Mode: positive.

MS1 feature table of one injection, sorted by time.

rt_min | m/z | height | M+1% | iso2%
10.00 | 310.313 | 7.8e3 | - | -
10.00 | 393.210 | 6.5e3 | - | -
10.00 | 338.339 | 6.5e3 | - | -
10.00 | 167.995 | 6.2e3 | - | -
10.01 | 808.580 | 9.6e3 | - | -
10.15 | 518.492 | 6.2e3 | - | -
10.15 | 558.483 | 6.3e3 | 34 | -
10.19 | 279.092 | 6.7e3 | - | -
10.39 | 185.115 | 6.1e3 | - | -
10.42 | 217.104 | 7.8e3 | - | -
10.48 | 279.092 | 6.2e3 | - | -
10.50 | 279.097 | 3.7e4 | - | -
10.50 | 284.298 | 2.0e4 | - | -
10.50 | 310.312 | 9.4e3 | - | -
10.50 | 141.000 | 9.1e3 | - | -
10.50 | 370.354 | 7.7e3 | - | -
10.50 | 316.934 | 7.2e3 | - | -
10.50 | 375.207 | 6.7e3 | - | -
10.50 | 167.994 | 6.5e3 | - | -
10.50 | 280.097 | 6.3e3 | - | -
10.51 | 102.128 | 2.8e4 | - | -
10.51 | 111.091 | 1.6e4 | 8 | -
10.51 | 138.102 | 8.5e3 | - | -
10.51 | 150.103 | 6.3e3 | - | -
10.52 | 125.084 | 2.5e4 | - | -
10.52 | 97.075 | 8.5e3 | - | -
10.57 | 185.114 | 1.1e4 | - | -
10.58 | 413.266 | 3.8e4 | 21 | -
10.58 | 147.103 | 3.8e4 | - | -
10.58 | 106.059 | 2.6e4 | - | -
10.58 | 361.234 | 1.7e4 | 19 | -
10.58 | 217.104 | 1.4e4 | - | -
10.58 | 149.931 | 1.2e4 | - | -
10.58 | 145.263 | 1.2e4 | - | -
10.58 | 279.092 | 7.9e3 | - | -
10.58 | 301.076 | 6.2e3 | - | -
10.58 | 405.261 | 4.5e4 | 20 | -
10.58 | 625.393 | 3.8e4 | - | -
10.58 | 165.112 | 3.0e4 | - | -
10.58 | 158.963 | 2.2e4 | - | -
10.58 | 669.418 | 2.1e4 | 35 | -
10.58 | 118.122 | 2.1e4 | 6 | -
10.58 | 236.070 | 1.5e4 | - | -
10.58 | 359.239 | 1.4e4 | 17 | -
10.58 | 121.966 | 1.2e4 | - | -
10.58 | 229.139 | 1.2e4 | - | -
10.58 | 148.086 | 1.2e4 | - | -
10.58 | 713.446 | 9.9e3 | - | -
10.58 | 532.386 | 8.5e3 | - | -
10.58 | 218.148 | 7.2e3 | - | -
10.58 | 189.113 | 6.4e3 | - | -
10.59 | 261.130 | 2.7e4 | - | -
10.59 | 576.411 | 8.9e3 | - | -
10.59 | 610.183 | 7.0e3 | - | -
10.59 | 110.071 | 6.9e3 | - | -
10.59 | 620.437 | 6.9e3 | 32 | -
10.59 | 723.496 | 4.6e4 | - | -
10.59 | 349.184 | 4.4e4 | 13 | -
10.59 | 230.141 | 4.4e4 | - | -
10.59 | 808.873 | 3.9e4 | - | -
10.59 | 783.072 | 3.8e4 | - | -
10.59 | 874.554 | 3.8e4 | - | -
10.59 | 305.157 | 2.5e4 | 11 | -
10.59 | 393.209 | 1.4e4 | - | -
10.59 | 437.237 | 1.3e4 | - | -
10.59 | 797.514 | 1.3e4 | - | -
10.59 | 749.510 | 1.3e4 | - | -
10.59 | 860.608 | 1.3e4 | - | -
10.59 | 291.887 | 9.5e3 | - | -
10.60 | 804.554 | 2.9e4 | 52 | -
10.60 | 666.477 | 2.5e4 | - | -
10.60 | 738.522 | 1.5e4 | - | -
10.60 | 721.470 | 1.3e4 | - | -
10.60 | 896.547 | 1.1e4 | - | -
10.60 | 818.595 | 7.7e3 | - | -
10.60 | 695.465 | 6.9e3 | - | -
10.60 | 239.966 | 4.7e4 | - | -
10.60 | 772.608 | 4.6e4 | 39 | 85
10.60 | 779.557 | 4.4e4 | 74 | -
10.60 | 344.875 | 4.3e4 | - | -
10.60 | 391.778 | 4.3e4 | 69 | -
10.60 | 778.551 | 3.8e4 | - | -
10.60 | 764.545 | 3.8e4 | 64 | -
10.60 | 761.083 | 3.5e4 | - | -
10.60 | 764.061 | 3.4e4 | 57 | -
10.60 | 474.833 | 3.4e4 | - | -
10.60 | 232.927 | 3.0e4 | - | -
10.60 | 752.054 | 2.9e4 | 96 | -
10.60 | 793.069 | 2.8e4 | 35 | -
10.60 | 392.777 | 2.6e4 | - | -
10.60 | 198.938 | 2.6e4 | - | -
10.60 | 723.046 | 2.4e4 | 31 | -
10.60 | 750.041 | 2.2e4 | - | -
10.60 | 870.546 | 2.2e4 | - | -
10.60 | 842.520 | 2.1e4 | - | -
10.60 | 836.612 | 2.1e4 | 46 | -
10.60 | 723.488 | 1.8e4 | - | -
10.60 | 494.810 | 1.7e4 | - | -
10.60 | 385.902 | 1.5e4 | - | -
10.60 | 328.899 | 1.4e4 | - | -
10.60 | 816.521 | 1.4e4 | - | -
10.60 | 336.220 | 1.3e4 | - | -
10.60 | 767.549 | 1.3e4 | - | -
10.60 | 346.258 | 1.1e4 | - | -
10.60 | 772.057 | 1.1e4 | - | -
10.60 | 773.054 | 1.1e4 | - | -
10.60 | 257.939 | 1.0e4 | - | -
10.60 | 362.883 | 9.8e3 | - | -
10.60 | 529.729 | 9.6e3 | - | -
10.60 | 777.551 | 9.3e3 | - | -
10.60 | 315.716 | 8.9e3 | - | -
10.60 | 216.950 | 8.8e3 | - | -
10.60 | 399.977 | 6.5e3 | - | -
10.60 | 788.044 | 6.5e3 | - | -
10.60 | 868.540 | 6.4e3 | - | -
10.61 | 813.680 | 5.1e4 | - | -
10.61 | 721.582 | 5.1e4 | 31 | -
10.61 | 464.748 | 4.6e4 | 43 | -
10.61 | 751.539 | 4.4e4 | - | -
10.61 | 380.267 | 4.3e4 | 44 | -
10.61 | 362.254 | 4.2e4 | - | -
10.61 | 592.466 | 4.1e4 | 31 | -
10.61 | 770.607 | 3.8e4 | - | -
10.61 | 548.406 | 3.7e4 | - | -
10.61 | 319.195 | 3.6e4 | - | -
10.61 | 506.359 | 3.5e4 | - | -
10.61 | 601.519 | 3.5e4 | 40 | -
10.61 | 390.750 | 2.8e4 | - | -
10.61 | 386.760 | 2.6e4 | - | -
10.61 | 731.598 | 2.5e4 | - | -
10.61 | 594.486 | 2.4e4 | 28 | -
10.61 | 707.541 | 2.2e4 | - | -
10.61 | 791.556 | 2.2e4 | - | -
10.61 | 383.790 | 2.2e4 | 70 | -
10.61 | 477.758 | 2.2e4 | - | -
10.61 | 424.777 | 2.1e4 | 49 | -
10.61 | 404.788 | 2.0e4 | - | -
10.61 | 381.742 | 1.9e4 | - | -
10.61 | 463.741 | 1.9e4 | - | -
10.61 | 702.543 | 1.8e4 | - | -
10.61 | 422.232 | 1.8e4 | 45 | -
10.61 | 690.508 | 1.6e4 | 40 | -
10.61 | 339.220 | 1.6e4 | - | -
10.61 | 364.258 | 1.6e4 | - | -
10.61 | 425.784 | 1.5e4 | - | -
10.61 | 385.286 | 1.5e4 | - | -
10.61 | 549.487 | 1.4e4 | - | -
10.61 | 476.308 | 1.4e4 | - | -
10.61 | 405.789 | 1.4e4 | - | -
10.61 | 426.318 | 1.3e4 | - | -
10.61 | 753.539 | 1.3e4 | - | -
10.61 | 450.732 | 1.3e4 | - | -
10.61 | 456.759 | 1.2e4 | - | -
10.61 | 815.690 | 1.1e4 | - | -
10.61 | 730.523 | 1.1e4 | - | -
10.61 | 736.586 | 1.1e4 | - | -
10.61 | 776.554 | 1.1e4 | - | -
10.61 | 361.271 | 1.1e4 | - | -
10.61 | 689.560 | 1.0e4 | - | -
10.61 | 408.770 | 9.7e3 | - | -
10.61 | 331.842 | 9.7e3 | - | -
10.61 | 806.083 | 9.6e3 | - | -
10.61 | 370.748 | 9.5e3 | - | -
10.61 | 473.735 | 9.4e3 | - | -
10.61 | 423.229 | 9.4e3 | - | -
10.61 | 334.205 | 9.1e3 | - | -
10.61 | 805.077 | 8.7e3 | - | -
10.61 | 490.812 | 8.6e3 | - | -
10.61 | 426.814 | 8.1e3 | - | -
10.61 | 797.623 | 8.1e3 | - | -
10.61 | 502.503 | 7.8e3 | - | -
10.61 | 364.729 | 7.7e3 | - | -
10.61 | 464.350 | 7.5e3 | - | -
10.61 | 461.803 | 7.5e3 | - | -
10.61 | 199.950 | 7.3e3 | - | -
10.61 | 564.404 | 7.1e3 | - | -
10.61 | 599.501 | 6.9e3 | - | -
10.61 | 230.889 | 4.6e4 | - | -
10.61 | 343.285 | 4.5e4 | 46 | -
10.61 | 575.506 | 4.2e4 | 43 | -
10.61 | 379.255 | 3.0e4 | 44 | -
10.61 | 592.471 | 2.9e4 | 45 | -
10.61 | 407.758 | 2.6e4 | 37 | -
10.61 | 377.737 | 2.6e4 | - | -
10.61 | 814.637 | 2.3e4 | - | -
10.61 | 577.521 | 2.3e4 | 35 | -
10.61 | 603.535 | 2.0e4 | 35 | -
10.61 | 700.524 | 1.8e4 | - | -
10.61 | 421.230 | 1.6e4 | - | -
10.61 | 476.315 | 1.5e4 | - | -
10.61 | 242.913 | 1.3e4 | - | -
10.61 | 362.763 | 1.3e4 | - | -
10.61 | 264.268 | 1.2e4 | - | -
10.61 | 472.734 | 1.2e4 | - | -
10.61 | 370.248 | 1.1e4 | - | -
10.61 | 347.817 | 1.1e4 | - | -
10.61 | 143.979 | 1.1e4 | - | -
10.61 | 395.759 | 1.0e4 | 37 | -
10.61 | 605.548 | 9.8e3 | - | -
10.61 | 481.233 | 9.2e3 | - | -
10.61 | 802.511 | 8.4e3 | - | -
10.61 | 625.518 | 8.4e3 | 51 | -
10.61 | 293.179 | 7.7e3 | - | -
10.61 | 369.741 | 7.1e3 | - | -
10.62 | 271.916 | 4.4e4 | - | -
10.62 | 98.961 | 4.0e4 | - | -
10.62 | 100.955 | 1.6e4 | - | -
10.62 | 299.889 | 1.0e4 | - | -
10.62 | 429.728 | 7.3e3 | - | -
10.62 | 420.762 | 7.1e3 | - | -
10.62 | 335.169 | 6.9e3 | - | -
10.62 | 165.986 | 2.8e4 | - | -
10.62 | 124.956 | 1.6e4 | - | -
10.62 | 628.536 | 6.7e3 | - | -
10.62 | 463.259 | 6.6e3 | - | -
10.63 | 96.961 | 4.8e4 | - | -
10.63 | 163.989 | 2.2e4 | - | -
10.63 | 247.891 | 1.9e4 | - | -
10.63 | 945.403 | 1.7e4 | 46 | -
10.63 | 969.423 | 9.1e3 | - | -
10.63 | 971.418 | 9.1e3 | 40 | -
10.63 | 167.986 | 8.1e3 | - | -
10.63 | 174.954 | 2.2e4 | - | -
10.63 | 943.396 | 1.6e4 | - | -
10.63 | 126.970 | 1.2e4 | - | -
10.63 | 91.504 | 9.7e3 | - | -
10.63 | 197.915 | 8.7e3 | - | -
10.63 | 231.138 | 6.7e3 | - | -
10.64 | 172.957 | 4.3e4 | - | -
10.64 | 230.141 | 3.8e4 | - | -
10.64 | 131.929 | 2.7e4 | - | -
10.64 | 241.884 | 2.7e4 | - | -
10.64 | 225.911 | 2.5e4 | - | -
10.64 | 247.167 | 1.9e4 | 14 | -
10.64 | 133.928 | 1.2e4 | - | -
10.64 | 369.351 | 1.1e4 | 29 | -
10.64 | 238.943 | 9.2e3 | - | -
10.64 | 163.098 | 8.5e3 | - | -
10.64 | 99.512 | 7.7e3 | - | -
10.64 | 142.976 | 4.0e4 | - | -
10.64 | 90.507 | 2.2e4 | - | -
10.64 | 186.954 | 7.8e3 | - | -
10.64 | 156.985 | 7.4e3 | - | -
10.64 | 303.885 | 7.2e3 | - | -
10.64 | 237.862 | 6.0e3 | - | -
10.65 | 115.963 | 1.6e4 | - | -
10.65 | 125.082 | 1.1e4 | - | -
10.65 | 129.953 | 6.3e3 | - | -
10.66 | 81.520 | 2.6e4 | - | -
10.66 | 68.993 | 1.1e4 | - | -
10.66 | 278.891 | 9.6e3 | - | -
10.66 | 165.112 | 8.7e3 | - | -
10.67 | 89.507 | 3.8e4 | - | -
10.67 | 169.977 | 2.6e4 | - | -
10.67 | 111.983 | 1.5e4 | - | -
10.67 | 247.894 | 1.8e4 | - | -
10.67 | 275.888 | 1.4e4 | - | -
10.67 | 239.966 | 1.4e4 | - | -
10.67 | 118.065 | 1.3e4 | - | -
10.67 | 61.008 | 9.0e3 | - | -
10.67 | 156.041 | 6.9e3 | - | -
10.67 | 248.900 | 6.7e3 | - | -
10.68 | 258.887 | 1.1e4 | - | -
10.68 | 126.956 | 8.3e3 | - | -
10.68 | 149.955 | 6.1e3 | - | -
10.68 | 112.955 | 2.3e4 | - | -
10.68 | 123.040 | 1.5e4 | - | -
10.68 | 392.815 | 1.0e4 | - | -
10.69 | 219.899 | 2.8e4 | - | -
10.69 | 82.014 | 7.6e3 | - | -
10.70 | 260.925 | 2.1e4 | - | -
10.70 | 236.939 | 9.7e3 | - | -
10.70 | 176.970 | 7.3e3 | - | -
10.70 | 237.907 | 6.2e3 | - | -
10.70 | 297.875 | 9.3e3 | - | -
10.70 | 272.933 | 7.6e3 | - | -
10.71 | 167.012 | 2.3e4 | - | -
10.72 | 273.951 | 6.1e3 | - | -
10.72 | 148.976 | 6.1e3 | - | -
10.73 | 208.944 | 2.8e4 | - | -
10.75 | 171.992 | 1.5e4 | - | -
10.80 | 218.974 | 1.2e4 | - | -
10.80 | 302.926 | 6.7e3 | - | -
10.85 | 276.895 | 8.7e3 | - | -
10.85 | 98.512 | 7.0e3 | - | -
10.86 | 111.971 | 1.2e4 | - | -
10.88 | 259.895 | 7.3e3 | - | -
10.88 | 234.946 | 6.2e3 | - | -
10.89 | 318.898 | 8.3e3 | 11 | -
10.90 | 259.892 | 8.4e3 | - | -
10.93 | 114.965 | 1.1e4 | - | -
10.94 | 287.888 | 1.9e4 | - | -
10.94 | 111.969 | 1.1e4 | - | -
10.99 | 236.070 | 1.3e4 | - | -
11.00 | 241.981 | 3.0e4 | - | -
11.00 | 88.953 | 2.2e4 | - | -
11.00 | 216.922 | 1.9e4 | - | -
11.00 | 198.941 | 1.5e4 | - | -
11.00 | 131.086 | 9.3e3 | - | -
11.00 | 77.038 | 7.6e3 | - | -
11.01 | 182.985 | 4.2e4 | - | -
11.01 | 200.995 | 1.1e4 | - | -
11.02 | 234.949 | 6.5e3 | - | -
11.09 | 259.895 | 6.8e3 | - | -
11.11 | 142.967 | 1.1e4 | - | -
11.11 | 255.942 | 9.4e3 | - | -
11.11 | 259.892 | 6.4e3 | - | -
11.12 | 236.942 | 6.6e3 | - | -
11.15 | 142.972 | 1.1e4 | - | -
11.15 | 236.939 | 7.4e3 | - | -
11.33 | 273.951 | 1.1e4 | - | -
11.41 | 142.973 | 1.0e4 | - | -
11.41 | 160.985 | 9.6e3 | - | -
11.50 | 279.096 | 4.5e4 | - | -
11.50 | 316.054 | 3.1e4 | - | -
11.50 | 88.952 | 2.1e4 | - | -
11.50 | 77.038 | 1.6e4 | - | -
11.50 | 198.939 | 1.1e4 | - | -
11.50 | 273.955 | 1.1e4 | - | -
11.50 | 88.022 | 8.9e3 | - | -
11.50 | 231.908 | 8.6e3 | - | -
11.51 | 158.027 | 2.5e4 | - | -
11.60 | 273.955 | 1.1e4 | - | -
11.65 | 273.955 | 1.2e4 | - | -
11.79 | 255.942 | 7.5e3 | - | -
11.87 | 255.945 | 6.8e3 | - | -
11.95 | 273.951 | 1.2e4 | - | -
